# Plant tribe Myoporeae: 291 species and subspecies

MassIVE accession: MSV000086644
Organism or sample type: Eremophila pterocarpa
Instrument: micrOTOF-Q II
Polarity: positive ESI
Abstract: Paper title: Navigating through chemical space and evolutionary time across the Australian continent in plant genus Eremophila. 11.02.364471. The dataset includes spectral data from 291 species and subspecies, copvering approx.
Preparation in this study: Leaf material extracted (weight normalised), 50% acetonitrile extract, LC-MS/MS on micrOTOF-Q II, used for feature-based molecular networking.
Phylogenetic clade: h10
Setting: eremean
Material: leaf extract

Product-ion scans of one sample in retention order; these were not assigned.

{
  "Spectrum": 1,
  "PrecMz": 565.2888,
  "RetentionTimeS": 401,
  "mz_values": [83.0484,84.0600,118.1165,125.0578,165.0964,167.0705,168.0747,177.0526,209.0753,225.1132,265.1428,266.1544,283.1595,438.6692],
  "intensity_values": [0.07,0.04,0.03,0.05,0.04,0.92,0.14,0.05,0.06,0.04,1.00,0.10,0.06,0.04]
}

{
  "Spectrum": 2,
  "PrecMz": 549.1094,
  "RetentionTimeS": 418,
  "mz_values": [207.0645,313.0811,325.0606,343.0818,344.0826,367.0785,368.0804,381.0930,409.0911,410.0914,495.0938,513.1062,514.1122,531.1103],
  "intensity_values": [0.13,0.12,0.07,1.00,0.26,0.59,0.10,0.09,0.52,0.22,0.09,0.50,0.24,0.29]
}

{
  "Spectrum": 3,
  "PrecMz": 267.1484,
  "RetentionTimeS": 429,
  "mz_values": [79.0537,81.0689,83.0485,93.0704,105.0671,107.0493,107.0845,119.0840,121.0670,121.0983,125.0599,149.0570,165.0869,167.0707],
  "intensity_values": [0.25,0.09,1.00,0.37,0.13,0.09,0.38,0.23,0.22,0.14,0.34,0.10,0.12,0.64]
}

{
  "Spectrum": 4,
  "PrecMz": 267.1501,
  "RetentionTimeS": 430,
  "mz_values": [79.0546,83.0482,91.0549,93.0703,94.0720,105.0696,107.0861,119.0851,121.0625,125.0605,149.0585,149.0913,165.0885,167.0711],
  "intensity_values": [0.14,1.00,0.11,0.19,0.09,0.11,0.23,0.13,0.29,0.25,0.15,0.10,0.13,0.63]
}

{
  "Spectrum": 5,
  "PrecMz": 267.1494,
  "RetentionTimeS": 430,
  "mz_values": [77.0373,79.0533,83.0480,91.0524,93.0695,105.0702,107.0857,119.0893,121.0630,122.0969,125.0593,149.0600,165.0935,167.0707],
  "intensity_values": [0.07,0.17,1.00,0.08,0.35,0.14,0.35,0.13,0.17,0.07,0.20,0.11,0.15,0.53]
}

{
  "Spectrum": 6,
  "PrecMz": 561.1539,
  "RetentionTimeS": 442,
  "mz_values": [163.0387,175.0392,177.0564,207.0647,208.0695,543.1532],
  "intensity_values": [0.06,0.13,0.04,1.00,0.11,0.05]
}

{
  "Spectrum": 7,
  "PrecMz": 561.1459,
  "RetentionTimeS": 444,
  "mz_values": [163.0404,175.0423,177.0586,207.0654,208.0706,543.1521],
  "intensity_values": [0.14,0.09,0.05,1.00,0.15,0.03]
}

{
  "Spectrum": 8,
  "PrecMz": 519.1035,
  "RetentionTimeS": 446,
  "mz_values": [153.0179,177.0588,207.0600,271.0603,272.0636,273.0776,453.0849,519.0965],
  "intensity_values": [0.09,0.03,0.04,1.00,0.16,0.29,0.04,0.06]
}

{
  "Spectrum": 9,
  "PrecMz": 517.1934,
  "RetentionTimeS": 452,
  "mz_values": [85.0277,151.0757,175.0750,176.0763,177.0861,271.0587,272.0620,293.1135,325.1445,337.1413],
  "intensity_values": [0.04,0.21,0.11,0.03,0.04,1.00,0.11,0.04,0.07,0.07]
}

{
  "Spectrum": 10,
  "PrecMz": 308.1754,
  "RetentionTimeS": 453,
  "mz_values": [81.0684,83.0485,125.0615,126.0535,135.1160,168.1016,192.1028,206.1143,208.1337,209.1340,210.1134,216.1000,216.1298,234.1218],
  "intensity_values": [0.12,1.00,0.07,0.11,0.09,0.09,0.10,0.22,0.15,0.08,0.25,0.10,0.09,0.12]
}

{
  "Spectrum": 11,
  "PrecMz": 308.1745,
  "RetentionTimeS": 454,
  "mz_values": [81.0693,83.0496,84.0498,126.0546,152.0695,168.1030,190.1315,192.1037,193.1223,206.1165,208.1324,210.1101,216.1099,234.1103],
  "intensity_values": [0.08,1.00,0.07,0.10,0.09,0.07,0.09,0.14,0.07,0.19,0.17,0.28,0.07,0.11]
}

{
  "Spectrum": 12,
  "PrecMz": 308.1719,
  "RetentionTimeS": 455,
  "mz_values": [81.0693,83.0495,126.0537,168.0985,182.1254,190.1174,192.1018,206.1144,207.1185,207.1432,208.1308,210.1094,211.1138,234.1129],
  "intensity_values": [0.10,1.00,0.12,0.07,0.06,0.08,0.14,0.22,0.08,0.07,0.14,0.26,0.07,0.13]
}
